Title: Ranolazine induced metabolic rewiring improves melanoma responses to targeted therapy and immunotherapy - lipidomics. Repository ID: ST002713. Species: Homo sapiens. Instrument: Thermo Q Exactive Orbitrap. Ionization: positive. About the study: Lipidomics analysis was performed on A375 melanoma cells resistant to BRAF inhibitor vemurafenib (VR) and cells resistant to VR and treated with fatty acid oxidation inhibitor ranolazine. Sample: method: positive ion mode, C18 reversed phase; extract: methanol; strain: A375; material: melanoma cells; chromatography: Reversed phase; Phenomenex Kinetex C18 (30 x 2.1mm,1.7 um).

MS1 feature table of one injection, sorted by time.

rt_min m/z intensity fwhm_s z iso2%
2.31 385.2743 3.8e5 10 1 -
2.31 261.1486 3.6e5 5 - -
2.31 190.0500 3.2e5 5 - -
2.31 1356.8021 2.1e5 4 1 -
2.31 251.1280 2.1e5 6 - -
2.31 581.5256 1.4e5 9 1 -
2.31 484.2709 1.1e5 30 - -
2.31 537.3392 1.0e5 49 - -
2.31 519.3280 1.0e5 51 - -
2.31 465.2818 9.5e4 38 - -
2.31 485.2720 9.3e4 16 - -
2.31 237.1851 9.3e4 79 - -
2.31 508.4002 9.1e4 8 - -
2.31 283.1540 8.8e4 59 - -
2.31 553.3335 8.7e4 46 - -
2.31 336.2017 8.6e4 56 - -
2.31 295.1907 7.5e4 61 - -
2.31 577.3700 7.3e4 49 - -
2.31 251.2009 7.3e4 104 - -
2.31 801.6745 7.3e4 11 - -
2.31 311.1855 7.2e4 48 - -
2.31 376.2326 7.2e4 49 - -
2.31 551.3189 7.1e4 33 - -
2.31 374.2175 7.1e4 28 - -
2.31 593.3653 7.1e4 46 - -
2.31 545.3084 7.0e4 46 - -
2.31 511.3231 6.7e4 32 - -
2.31 181.0862 6.6e4 38 - -
2.31 159.1170 6.4e4 47 - -
2.31 418.2439 6.3e4 43 - -
2.31 563.3543 6.3e4 29 - -
2.31 297.1697 6.1e4 49 - -
2.31 323.1851 5.9e4 35 - -
2.31 346.2232 5.7e4 32 - -
2.31 595.3808 5.5e4 10 - -
2.31 507.3289 5.3e4 38 - -
2.31 390.2129 5.3e4 29 - -
2.31 487.2663 5.2e4 36 - -
2.31 611.5360 5.1e4 6 - -
2.31 455.2976 5.0e4 6 - -
2.31 281.1377 4.8e4 23 - -
2.31 402.2489 4.8e4 23 - -
2.31 183.1383 4.6e4 25 - -
2.33 388.3423 3.6e5 5 - -
2.33 429.3692 2.6e5 5 - -
2.33 1175.7025 2.1e5 4 - -
2.33 301.2375 1.9e5 4 - -
2.33 433.2548 1.5e5 49 - -
2.33 461.2864 1.4e5 56 - -
2.33 489.2815 1.3e5 49 - -
2.33 421.2546 1.2e5 49 - -
2.33 509.3080 1.2e5 38 - -
2.33 493.3129 1.2e5 47 - -
2.33 497.3075 1.1e5 38 - -
2.33 403.2442 1.1e5 48 - -
2.33 129.0546 1.1e5 5 - -
2.33 495.2918 1.1e5 47 - -
2.33 147.0653 1.0e5 5 - -
2.33 520.5094 9.9e4 8 - -
2.33 507.2921 9.5e4 46 - -
2.33 241.1799 8.4e4 16 - -
2.33 431.2756 8.2e4 49 - -
2.33 463.2657 8.1e4 43 - -
2.33 337.2738 7.8e4 19 - -
2.33 533.3088 7.4e4 51 - -
2.33 416.3742 7.2e4 6 - -
2.33 385.1839 7.1e4 34 - -
2.33 505.2765 7.0e4 37 - -
2.33 521.3082 6.5e4 38 - -
2.33 269.1384 6.2e4 49 - -
2.33 132.1429 5.8e4 32 - -
2.33 563.3187 5.8e4 39 - -
2.33 257.1387 5.7e4 39 - -
2.33 163.1119 5.5e4 54 - -
2.33 225.1126 5.5e4 20 - -
2.33 535.3599 5.1e4 15 - -
2.33 357.1903 4.7e4 37 - -
2.33 149.0963 4.5e4 24 - -
2.33 213.1598 4.5e4 25 - -
2.35 458.4205 1.8e5 5 - -
2.35 475.3020 1.4e5 52 - -
2.35 417.2597 1.3e5 52 - -
2.35 549.3390 1.0e5 51 - -
2.35 359.2055 9.8e4 69 - -
2.35 503.2975 9.0e4 47 - -
2.35 195.1231 8.8e4 129 - -
2.35 575.3559 8.2e4 48 - -
2.35 477.3179 7.4e4 47 - -
2.35 237.1488 7.0e4 78 - -
2.35 559.3607 6.8e4 23 - -
2.35 288.1807 6.4e4 23 - -
2.35 373.2337 6.4e4 24 - -
2.35 375.2130 6.3e4 32 - -
2.35 327.1798 6.0e4 43 - -
2.35 503.3335 6.0e4 51 - -
2.35 239.1492 5.9e4 130 - -
2.35 139.0948 5.6e4 20 - -
2.35 387.2489 5.2e4 15 - -
2.35 155.0704 4.7e4 37 - -
2.35 427.2311 4.4e4 10 - -
2.37 702.2137 3.2e5 4 1 -
2.37 385.2949 2.8e5 6 - -
2.37 673.5274 2.3e5 5 - -
2.37 728.5096 1.9e5 8 - -
2.37 743.2398 1.9e5 6 - -
2.37 399.3474 1.2e5 14 - -
2.37 573.4885 1.1e5 10 - -
2.37 415.2442 7.5e4 51 - -
2.37 487.3021 7.4e4 47 - -
2.37 547.4729 7.0e4 10 - -
2.37 432.2958 6.2e4 22 - -
2.37 435.4197 5.2e4 9 - -
2.37 309.2064 4.6e4 27 - -
2.39 523.4718 2.6e5 8 - -
2.39 623.5042 1.8e5 8 - -
2.39 900.5604 1.8e5 6 1 -
2.39 437.4358 1.7e5 13 - -
2.39 365.2290 8.5e4 47 - -
2.39 826.5462 7.5e4 9 - -
2.39 495.4891 6.4e4 9 - -
2.41 808.5125 2.9e5 6 1 -
2.41 369.3366 2.5e5 5 - -
2.41 858.5225 8.8e4 11 - -
2.43 834.5286 3.9e5 5 - -
2.43 859.5326 3.4e5 5 1 -
2.43 339.2898 2.2e5 14 - -
2.43 649.5195 1.1e5 9 - -
2.43 785.5161 1.1e5 8 - -
2.45 861.5475 2.6e5 6 1 -
2.45 883.5324 9.4e4 9 - -
2.45 537.4882 5.6e4 6 - -
2.48 928.5908 2.6e5 9 - -
2.48 822.5282 2.3e5 4 1 -
2.48 657.2347 1.6e5 17 - -
2.48 669.4481 1.4e5 13 - -
2.48 566.1764 1.1e5 11 - -
2.48 501.3557 9.6e4 10 - -
2.48 477.3695 9.0e4 13 - -
2.48 132.1436 6.4e4 23 - -
2.48 758.4990 5.9e4 8 - -
2.48 418.2796 4.5e4 6 - -
2.50 890.5758 3.4e5 9 - -
2.50 639.5359 1.9e5 6 - -
2.50 916.5917 1.5e5 5 - -
2.50 798.5283 1.4e5 8 - -
2.50 405.2596 8.5e4 64 - -
2.50 139.1231 7.6e4 51 - -
2.50 446.3109 5.3e4 15 - -
2.50 132.1333 4.9e4 5 - -
2.52 702.5081 2.7e5 8 - -
2.52 784.5127 2.4e5 10 - -
2.52 824.5435 1.9e5 8 - -
2.52 690.5069 1.9e5 6 - -
2.54 651.5351 3.5e5 9 1 -
2.54 771.5140 2.9e5 5 - -
2.54 671.4724 2.5e5 6 - -
2.54 929.5947 1.8e5 8 - -
2.54 647.3926 1.7e5 8 - -
2.54 413.3263 1.6e5 8 - -
2.54 776.5788 1.4e5 10 - -
2.54 433.3314 1.4e5 9 - -
2.54 623.5724 1.0e5 18 - -
2.54 215.1282 8.9e4 83 - -
2.54 196.1335 8.7e4 88 - -
2.54 517.3491 5.6e4 51 - -
2.54 605.3661 5.5e4 8 - -
2.54 589.3699 5.4e4 47 - -
2.56 519.3685 3.2e5 9 1 -
2.56 663.3656 1.9e5 5 - -
2.56 717.5267 1.5e5 9 - -
2.56 533.3446 1.0e5 51 - -
2.56 193.1225 9.3e4 71 - -
2.56 501.3183 7.7e4 55 - -
2.56 748.5491 7.6e4 5 - -
2.56 561.3398 6.9e4 44 - -
2.56 529.3138 6.4e4 15 - -
2.56 448.2550 6.2e4 23 - -
2.56 573.3397 5.2e4 24 - -
2.56 401.2647 5.0e4 22 - -
2.58 340.3577 2.0e5 5 - -
2.58 913.5794 1.9e5 6 - -
2.58 826.5614 1.4e5 5 - -
2.58 726.5054 9.8e4 19 - -
2.58 366.3733 8.5e4 11 - -
2.58 432.2595 6.0e4 10 - -
2.58 348.2017 6.0e4 48 - -
2.58 457.2919 6.0e4 18 - -
2.58 290.2692 4.6e4 11 - -
2.60 1024.6784 4.0e5 5 - -
2.60 719.5694 1.3e5 5 - -
2.60 813.5926 1.2e5 9 - -
2.60 537.5365 1.0e5 6 - -
2.60 641.5512 8.1e4 8 - -
2.62 723.4870 3.4e5 5 - -
2.62 715.5750 3.1e5 4 - -
2.62 847.6538 2.0e5 9 1 -
2.62 630.5544 1.7e5 6 - -
2.62 1261.8144 1.2e5 6 - -
2.62 301.1646 6.2e4 47 - -
2.62 332.3313 6.0e4 32 - -
